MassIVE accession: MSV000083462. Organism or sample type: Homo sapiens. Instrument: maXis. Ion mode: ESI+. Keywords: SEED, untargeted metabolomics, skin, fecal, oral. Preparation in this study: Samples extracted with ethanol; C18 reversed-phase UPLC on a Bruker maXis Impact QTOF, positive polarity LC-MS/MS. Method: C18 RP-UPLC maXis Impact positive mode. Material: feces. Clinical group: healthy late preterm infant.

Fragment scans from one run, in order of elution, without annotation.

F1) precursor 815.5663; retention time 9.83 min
- + [≤ 5 %]: 81.0327, 99.0814, 115.0771, 117.0915, 157.1060, 175.1342, 186.1251, 215.1473, 233.1756, 244.1661, 313.2029, 371.2380, 389.2515, 447.2959, 448.2971, 503.3252, 505.3372, 506.3373, 563.3801, 564.3847, 621.4228, 622.4218, 679.4645, 680.4667, 737.5101, 738.5080, 795.5431
- +++ [> 20 %]: 815.5673

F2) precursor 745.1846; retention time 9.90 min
- + [≤ 5 %]: 117.0928, 157.1022, 157.1230, 215.1395, 244.1665, 342.2212, 380.2468, 409.7759, 447.2935, 467.8176, 496.3421, 505.3306, 525.8668, 583.3908, 583.8942, 621.4224, 680.4676, 737.5130, 738.4965
- ++ [5–20 %]: 337.1053, 389.2475, 409.2682, 438.2926, 467.3122, 525.3585, 563.3823, 679.4609
- +++ [> 20 %]: 745.1871

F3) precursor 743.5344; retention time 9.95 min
- +++ [> 20 %]: 115.0798, 117.0911, 157.1241, 232.1148, 233.1741, 263.2594, 337.1092, 342.2208, 351.2267, 365.1328, 380.2511, 389.2599, 409.2719, 438.2933, 447.2967, 448.3054, 467.3107, 467.8073, 496.3328, 505.3362, 525.3599, 554.3704, 563.3859, 583.3976, 621.4245, 679.4622, 737.5099, 738.4960

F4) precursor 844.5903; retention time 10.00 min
- + [≤ 5 %]: 115.0772, 117.0919, 157.1213, 159.1362, 175.1356, 186.1256, 206.1417, 215.1446, 233.1764, 313.2058, 331.2083, 337.1063, 338.1064, 389.2527, 447.2879, 448.3004, 505.3435, 563.3786, 564.3846, 621.4177, 622.4230, 679.4645, 680.4753, 737.5052, 738.5162, 795.5460, 796.5576
- +++ [> 20 %]: 844.5886

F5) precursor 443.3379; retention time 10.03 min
- + [≤ 5 %]: 259.0341, 315.1011
- ++ [5–20 %]: 179.0701, 389.1717, 441.3208
- +++ [> 20 %]: 443.3364

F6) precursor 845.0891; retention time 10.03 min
- + [≤ 5 %]: 115.0763, 117.0908, 157.1098, 175.1335, 186.1239, 215.1467, 233.1760, 244.1702, 313.1980, 331.2122, 337.1092, 389.2547, 390.2601, 447.2950, 448.2990, 506.3474, 563.3804, 564.3840, 621.4207, 679.4576, 737.5110, 738.5135, 795.5441, 842.1232, 842.6012
- ++ [5–20 %]: 505.3402, 843.5786
- +++ [> 20 %]: 845.0914

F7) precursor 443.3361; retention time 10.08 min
- + [≤ 5 %]: 333.1035, 343.1693
- ++ [5–20 %]: 259.0364, 315.0999, 389.1736, 441.3230
- +++ [> 20 %]: 443.3354

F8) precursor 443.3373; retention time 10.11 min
- + [≤ 5 %]: 333.8055
- ++ [5–20 %]: 389.1683
- +++ [> 20 %]: 443.3360

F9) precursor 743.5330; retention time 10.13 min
- +++ [> 20 %]: 99.0801, 115.0757, 117.0930, 157.1242, 175.1304, 186.1248, 233.1731, 313.2049, 331.2125, 337.1054, 371.2393, 380.2487, 389.2546, 409.2666, 409.7660, 438.2900, 447.2970, 467.3139, 496.3349, 496.8365, 505.3369, 525.3575, 554.3759, 563.3847, 621.4205, 679.4664, 737.5023, 738.5118

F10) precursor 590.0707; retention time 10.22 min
- + [≤ 5 %]: 117.0914, 156.0806, 175.0722, 203.0929, 204.0922, 233.1100, 247.0476, 247.2445, 249.0670, 251.0589, 290.1571, 337.1069, 380.2522, 389.2494, 423.1894, 445.2824, 563.3901, 587.5406
- ++ [5–20 %]: 155.0797, 174.0719, 232.1165, 261.1354, 447.2943, 505.3359
- +++ [> 20 %]: 590.0705

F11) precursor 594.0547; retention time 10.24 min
- + [≤ 5 %]: 209.0306, 232.1132, 265.2493, 311.2984
- ++ [5–20 %]: 174.0745, 175.0683, 203.0922, 204.0933, 247.0491, 247.2399, 249.0567, 262.1338, 307.1087, 365.1452, 423.1837, 447.2970, 463.2256, 481.2303, 505.3385, 539.2775, 563.3853, 590.6821, 591.3971, 591.7417
- +++ [> 20 %]: 590.4058, 590.7397, 591.0722

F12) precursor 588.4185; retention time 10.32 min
- ++ [5–20 %]: 233.1113, 247.0497, 251.0566, 307.1046, 389.2563, 409.2686, 447.2889, 475.9989, 481.2229, 505.3427
- +++ [> 20 %]: 155.0817, 174.0750, 203.0919, 232.1144, 249.0659, 328.1799, 558.0180, 586.0521

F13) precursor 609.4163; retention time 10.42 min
- + [≤ 5 %]: 117.0923, 155.0830, 174.0734, 175.0676, 175.1327, 186.1237, 203.0924, 204.0913, 232.1167, 249.0650, 290.1596, 307.1052, 313.1961, 351.2243, 365.1371, 409.2668, 423.1960, 467.3145, 481.2273, 496.3317, 505.3467, 539.2750, 541.2700, 563.3831, 597.3157
- ++ [5–20 %]: 389.2514, 447.2924
- +++ [> 20 %]: 609.4180

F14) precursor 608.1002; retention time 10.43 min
- +++ [> 20 %]: 115.0754, 117.0913, 155.0781, 174.0733, 175.0757, 186.1236, 203.0924, 209.0287, 232.1117, 249.0643, 261.1328, 290.1609, 307.1066, 313.1980, 328.1817, 365.1517, 380.2461, 389.2491, 409.2677, 438.2912, 438.7969, 447.2995, 496.3362, 505.3410, 563.3809, 584.4078, 597.3259

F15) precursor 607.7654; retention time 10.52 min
- +++ [> 20 %]: 115.0768, 157.0980, 174.0739, 175.1370, 186.1258, 203.0931, 204.0934, 232.0784, 232.1122, 233.1129, 233.1719, 249.0659, 251.0565, 261.1342, 262.1382, 313.1930, 389.2508, 409.2683, 438.2882, 438.7873, 447.2921, 458.3098, 467.3159, 481.2359, 496.8409, 505.3338, 563.3807, 605.4218

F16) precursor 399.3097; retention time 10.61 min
- + [≤ 5 %]: 117.9589, 133.9753, 135.9706
- ++ [5–20 %]: 115.9653, 116.9721
- +++ [> 20 %]: 399.3086

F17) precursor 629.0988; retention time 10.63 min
- + [≤ 5 %]: 175.0772, 175.1338, 186.1245, 203.0929, 204.0950, 232.1174, 251.0628, 372.2473, 380.2445, 409.2725, 409.7715, 423.1908, 438.2927, 447.2926, 467.3100, 496.3347, 496.8347, 505.3436, 541.2744, 554.3777, 621.4272, 626.0320
- ++ [5–20 %]: 174.0726, 389.2533, 563.3759
- +++ [> 20 %]: 629.0980

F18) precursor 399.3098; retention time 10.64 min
- + [≤ 5 %]: 118.9702, 373.9638, 397.3003
- ++ [5–20 %]: 115.9648, 116.9725
- +++ [> 20 %]: 399.3101

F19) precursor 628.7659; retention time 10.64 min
- + [≤ 5 %]: 99.0805, 115.0763, 117.0910, 155.0776, 157.1101, 174.0725, 203.0927, 204.0917, 249.0639, 290.1596, 313.2025, 331.2108, 371.2430, 380.2456, 389.2546, 409.2701, 438.2952, 438.7958, 467.8172, 481.2292, 496.3311, 506.3353, 563.3806
- ++ [5–20 %]: 232.1149, 447.2987, 505.3378, 621.4116
- +++ [> 20 %]: 628.7631

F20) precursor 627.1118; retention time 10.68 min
- + [≤ 5 %]: 155.0795, 157.1051, 174.0712, 175.0704, 204.0903, 261.1366, 389.2554, 409.2704, 438.2929, 467.3121, 467.8161, 477.9944, 479.9936, 496.3318, 505.3356, 525.3535, 541.0095, 560.0168, 563.3801
- ++ [5–20 %]: 117.0923, 203.0943, 232.1110, 447.2924, 542.0096, 621.4203, 623.0323, 625.0380
- +++ [> 20 %]: 624.0372

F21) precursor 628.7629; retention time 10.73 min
- + [≤ 5 %]: 117.0921, 174.0722, 175.0702, 209.0338, 249.0652, 261.1331, 313.2009, 351.2258, 380.2443, 389.2528, 409.2701, 409.7690, 423.1905, 438.2896, 438.7925, 448.2979, 467.3132, 467.8152, 481.2363, 496.3321, 597.3171
- ++ [5–20 %]: 203.0944, 232.1138, 447.2948, 505.3389, 563.3779, 621.4209
- +++ [> 20 %]: 628.7656

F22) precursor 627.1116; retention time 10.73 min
- + [≤ 5 %]: 155.0807, 175.0719, 175.1343, 261.1359, 371.2434, 380.2505, 438.2937, 448.3008, 477.9914, 479.9919, 503.3244, 541.0166, 560.0215, 564.3790, 623.9551
- ++ [5–20 %]: 117.0909, 203.0925, 232.1165, 389.2505, 409.2679, 447.2951, 505.3342, 542.0150, 563.3753, 621.4225, 623.0333, 625.0393
- +++ [> 20 %]: 624.0375

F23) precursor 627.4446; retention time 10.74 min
- + [≤ 5 %]: 175.0699, 175.1320, 186.1236, 209.0313, 233.1759, 247.0459, 261.1380, 342.2242, 525.3489, 564.3824, 623.0352
- ++ [5–20 %]: 117.0908, 174.0721, 203.0905, 232.1136, 249.0609, 389.2498, 409.2685, 438.2902, 447.2927, 467.3092, 467.8152, 505.3374, 542.0107, 563.3806, 621.4218, 625.0387
- +++ [> 20 %]: 624.0356

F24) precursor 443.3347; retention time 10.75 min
- + [≤ 5 %]: 259.0360, 315.1021, 389.1778
- ++ [5–20 %]: 179.0672, 343.1685, 441.3269
- +++ [> 20 %]: 443.3372

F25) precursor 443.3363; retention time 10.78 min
- + [≤ 5 %]: 441.3208
- ++ [5–20 %]: 259.0350, 315.0974, 389.1739
- +++ [> 20 %]: 443.3350

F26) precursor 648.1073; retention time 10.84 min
- + [≤ 5 %]: 117.0898, 232.1153, 290.1638, 409.2704, 409.7727, 438.2889, 447.3038, 525.3511
- ++ [5–20 %]: 174.0713, 203.0955, 338.1113, 380.2496, 389.2543, 445.2763, 467.8134, 496.3390, 505.3318, 563.3792, 621.4182
- +++ [> 20 %]: 337.1064, 648.1128

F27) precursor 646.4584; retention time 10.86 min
- ++ [5–20 %]: 115.0747, 117.0912, 175.1321, 186.1230, 203.0929, 232.1129, 261.1338, 331.2124, 371.2445, 380.2487, 389.2554, 390.2520, 409.2677, 438.2945, 445.2796, 467.3135, 467.8119, 503.3234, 505.3331, 525.3558, 563.3722, 564.3807, 583.3951, 621.4207
- +++ [> 20 %]: 174.0741, 337.1052, 447.2894

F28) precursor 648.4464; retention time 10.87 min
- + [≤ 5 %]: 99.0811, 117.0903, 174.0726, 175.1329, 232.1147, 233.1766, 261.1401, 290.1624, 331.2150, 367.1447, 380.2454, 387.2369, 409.2725, 438.2978, 496.3335, 496.8369, 525.3593, 525.8619, 554.3683, 621.4230, 622.4180
- ++ [5–20 %]: 338.1075, 389.2498, 447.2955, 505.3350, 563.3805
- +++ [> 20 %]: 337.1063, 648.4461

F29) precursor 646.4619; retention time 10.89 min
- ++ [5–20 %]: 155.0769, 175.0721, 233.1725, 331.2116, 380.7522, 390.2500, 496.8314, 564.3793
- +++ [> 20 %]: 117.0906, 157.1213, 174.0732, 186.1232, 203.0936, 232.1175, 337.1049, 380.2482, 389.2491, 409.2700, 438.2899, 438.7902, 447.2953, 467.3072, 467.8155, 496.3311, 505.3390, 506.3406, 563.3779, 621.4196

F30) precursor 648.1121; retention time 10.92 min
- + [≤ 5 %]: 99.0807, 174.0731, 175.1323, 186.1246, 203.0914, 232.1143, 249.0642, 261.1370, 313.2003, 365.1455, 380.2423, 380.7501, 409.2668, 467.3114, 467.8142, 496.3322, 525.3561, 564.3829, 622.4265
- ++ [5–20 %]: 117.0921, 389.2542, 438.2857, 447.2949, 505.3373, 563.3765, 621.4236
- +++ [> 20 %]: 337.1058, 648.1118

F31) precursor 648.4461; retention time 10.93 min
- + [≤ 5 %]: 99.0798, 117.0921, 174.0720, 175.1343, 203.0924, 232.1139, 233.1114, 233.1758, 247.0510, 249.0621, 313.1999, 338.1086, 351.2274, 380.2500, 409.2663, 409.7726, 467.3100, 467.8097, 496.3323, 525.3522
- ++ [5–20 %]: 389.2526, 438.2875, 447.2937, 505.3369, 563.3795, 621.4187
- +++ [> 20 %]: 337.1056, 648.4470

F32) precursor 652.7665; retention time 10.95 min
- + [≤ 5 %]: 305.0902, 367.1452, 389.2587, 447.2966, 648.4548
- ++ [5–20 %]: 155.0782, 174.0739, 203.0932, 209.0322, 232.1131, 247.0474, 249.0643, 251.0598, 261.1353, 307.1008, 338.1069, 365.1464, 423.1888, 481.2324, 505.3403, 563.3792, 597.3156, 621.4199, 648.7786, 649.4478, 649.7841
- +++ [> 20 %]: 337.1050, 649.1155

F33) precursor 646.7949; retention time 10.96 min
- ++ [5–20 %]: 155.0799, 157.1030, 233.1769, 261.1354, 380.2435, 438.7926, 448.3021, 496.8331
- +++ [> 20 %]: 117.0925, 174.0724, 175.1320, 203.0941, 232.1143, 249.0645, 337.1060, 389.2517, 409.2698, 438.2910, 447.2940, 467.3088, 467.8129, 496.3313, 505.3354, 506.3392, 525.3544, 563.3766, 621.4216, 622.4197

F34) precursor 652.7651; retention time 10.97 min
- + [≤ 5 %]: 207.0157, 389.2504, 599.3205, 622.4257
- ++ [5–20 %]: 157.1219, 174.0723, 175.0714, 203.0932, 232.1148, 247.0465, 249.0633, 261.1337, 290.1542, 307.1086, 338.1108, 365.1459, 367.1411, 423.1843, 505.3385, 539.2693, 563.3739, 597.3135, 621.4241, 648.7726, 649.7881
- +++ [> 20 %]: 337.1057, 649.1192, 649.4503

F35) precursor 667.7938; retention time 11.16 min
- + [≤ 5 %]: 157.1187, 174.0714, 186.1253, 232.1126, 233.1748, 313.1991, 322.2049, 331.2076, 380.2482, 423.1944, 438.7886, 496.3328, 505.3400, 506.3335, 525.3574, 554.3713
- ++ [5–20 %]: 117.0912, 175.1328, 389.2512, 409.2673, 409.7693, 438.2936, 447.2933, 467.3063, 496.8283, 563.3771, 621.4195
- +++ [> 20 %]: 667.7929

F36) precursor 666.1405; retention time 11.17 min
- +++ [> 20 %]: 99.0810, 117.0920, 175.1337, 203.0922, 232.1114, 233.1772, 331.2065, 351.2247, 380.2481, 380.7479, 389.2503, 390.2569, 409.2706, 409.7699, 438.2857, 438.7901, 447.2915, 467.3170, 496.3344, 496.8355, 505.3374, 525.3570, 525.8530, 554.3683, 563.3840, 564.3756, 621.4146, 663.4700

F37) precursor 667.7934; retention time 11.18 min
- + [≤ 5 %]: 99.0791, 175.1338, 186.1273, 232.1154, 233.1739, 313.1982, 331.2108, 351.2306, 371.2374, 409.2692, 409.7720, 438.2908, 438.7928, 448.3005, 467.8129, 496.3330, 505.3351, 525.3505, 525.8539, 539.2734, 621.4177
- ++ [5–20 %]: 117.0928, 380.2468, 389.2567, 447.2921, 467.3124, 563.3787
- +++ [> 20 %]: 667.7937

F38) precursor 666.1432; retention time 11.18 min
- +++ [> 20 %]: 117.0908, 174.0731, 175.1340, 186.1235, 232.1153, 261.1340, 313.2001, 331.2083, 351.2231, 371.2408, 380.2475, 389.2512, 390.2575, 409.2687, 409.7668, 438.2846, 438.7870, 447.2916, 467.3105, 467.8151, 496.3369, 496.8260, 505.3343, 525.3504, 525.8525, 563.3785, 621.4185, 663.4704

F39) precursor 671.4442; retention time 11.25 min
- + [≤ 5 %]: 203.0930, 204.0890, 209.0313, 247.0465, 249.0653, 251.0580, 423.1891, 447.2972, 481.2344, 564.3835, 597.3073, 621.4230, 655.3570, 657.3523, 669.1231
- ++ [5–20 %]: 174.0729, 307.1027, 365.1420, 563.3879, 667.4609, 668.7957
- +++ [> 20 %]: 667.7945, 668.1281, 668.4610

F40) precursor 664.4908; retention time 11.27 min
- +++ [> 20 %]: 117.0925, 157.1041, 175.1344, 186.1248, 313.1983, 351.2241, 380.2468, 380.7519, 389.2528, 409.2712, 409.7753, 438.2911, 438.7925, 447.2966, 448.3018, 467.3083, 467.8115, 468.3127, 496.3314, 496.8354, 505.3363, 506.3351, 524.3476, 525.3551, 525.8574, 563.3787, 621.4200, 622.4267

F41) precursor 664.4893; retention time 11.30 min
- +++ [> 20 %]: 117.0910, 175.1296, 233.1758, 313.1997, 331.2098, 351.2291, 371.2408, 380.2466, 389.2511, 400.2667, 409.2648, 438.2864, 438.7947, 447.2925, 467.3093, 467.8114, 495.2630, 496.3259, 505.3403, 525.3521, 525.8589, 551.3210, 554.3762, 554.8768, 563.3757, 583.3947, 607.3909, 621.4179

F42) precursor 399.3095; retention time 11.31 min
- + [≤ 5 %]: 116.9731, 264.1085, 344.6675, 353.6741
- ++ [5–20 %]: 115.9651, 117.9598, 133.9753, 191.1414, 352.6785, 353.1785
- +++ [> 20 %]: 399.3089

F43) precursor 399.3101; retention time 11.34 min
- + [≤ 5 %]: 116.9734, 149.9840, 264.1082, 397.3002
- ++ [5–20 %]: 115.9648, 133.9738, 352.6830
- +++ [> 20 %]: 399.3094

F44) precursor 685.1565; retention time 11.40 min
- +++ [> 20 %]: 99.0813, 117.0919, 174.0725, 175.0699, 175.1339, 186.1264, 233.1746, 342.2278, 351.2244, 371.2421, 380.2487, 387.2362, 389.2519, 409.2749, 409.7655, 438.2945, 447.2932, 466.2975, 467.3076, 487.3212, 496.3185, 505.3345, 525.3484, 563.3798, 621.4288, 679.4600

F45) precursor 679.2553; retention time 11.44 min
- + [≤ 5 %]: 81.0331, 108.0875, 380.2425, 389.2559, 438.7828, 448.3026, 467.8112, 496.3257, 496.8288, 525.3561, 525.8651, 545.3666, 563.3766, 621.4225
- ++ [5–20 %]: 117.0926, 157.1051, 175.1337, 338.1127, 366.1397, 409.2661, 438.2870, 447.2946, 467.3112, 505.3296
- +++ [> 20 %]: 337.1072, 365.1369

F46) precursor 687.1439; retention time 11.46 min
- + [≤ 5 %]: 99.0835, 157.1212, 175.1345, 186.1229, 313.1972, 331.2079, 351.2267, 371.2441, 380.2506, 389.2595, 390.2528, 438.7940, 467.8118, 496.3362, 525.3486, 554.3782, 564.3757, 621.4196, 622.4263, 680.4620
- ++ [5–20 %]: 409.2673, 438.2916, 447.2987, 467.3109, 505.3353, 563.3800, 679.4630
- +++ [> 20 %]: 687.1403

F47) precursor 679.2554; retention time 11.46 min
- + [≤ 5 %]: 115.0750, 175.1338, 233.1779, 313.2001, 342.2191, 496.8359, 554.8776
- ++ [5–20 %]: 117.0921, 157.1034, 186.1260, 338.1081, 380.2479, 389.2505, 409.2677, 409.7708, 438.2876, 438.7916, 447.2921, 467.3097, 467.8101, 496.3320, 505.3363, 563.3773, 621.4202, 677.1319
- +++ [> 20 %]: 337.1047, 365.1364, 366.1395

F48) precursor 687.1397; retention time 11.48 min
- + [≤ 5 %]: 117.0914, 157.1233, 175.1328, 186.1239, 203.0936, 249.0658, 313.2042, 351.2293, 371.2405, 380.2470, 438.2863, 438.7942, 467.8078, 506.3383, 525.3528, 554.3700, 621.4205, 622.4169, 680.4691
- ++ [5–20 %]: 389.2538, 409.2679, 447.2929, 467.3116, 496.3335, 505.3365, 563.3775, 679.4661
- +++ [> 20 %]: 687.1406

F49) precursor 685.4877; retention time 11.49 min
- +++ [> 20 %]: 99.0806, 117.0912, 157.1036, 175.1345, 186.1243, 233.1726, 331.2128, 351.2193, 351.7338, 371.2401, 380.2492, 380.7500, 389.2511, 409.2720, 409.7658, 438.2914, 438.7966, 447.2958, 467.3117, 496.3333, 505.3377, 525.3511, 554.8827, 563.3798, 564.3875, 621.4216, 679.4642, 680.4656

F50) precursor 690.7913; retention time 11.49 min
- + [≤ 5 %]: 174.0716, 232.1152, 249.0673, 307.0989, 365.1461, 423.1903, 481.2345, 505.3280, 621.4188, 679.4626, 687.2491, 687.5815, 688.8073
- ++ [5–20 %]: 686.8021, 688.4785
- +++ [> 20 %]: 687.1418, 687.4750, 687.8087, 688.1443

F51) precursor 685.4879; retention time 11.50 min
- +++ [> 20 %]: 117.0916, 157.1035, 175.1329, 186.1250, 233.1773, 331.2113, 351.2225, 371.2404, 380.2461, 380.7486, 389.2534, 409.2693, 438.2860, 447.2951, 467.3115, 467.8116, 496.3248, 496.8377, 505.3393, 525.3497, 525.8500, 554.3746, 563.3763, 564.3818, 621.4238, 622.4276, 679.4623, 680.4703
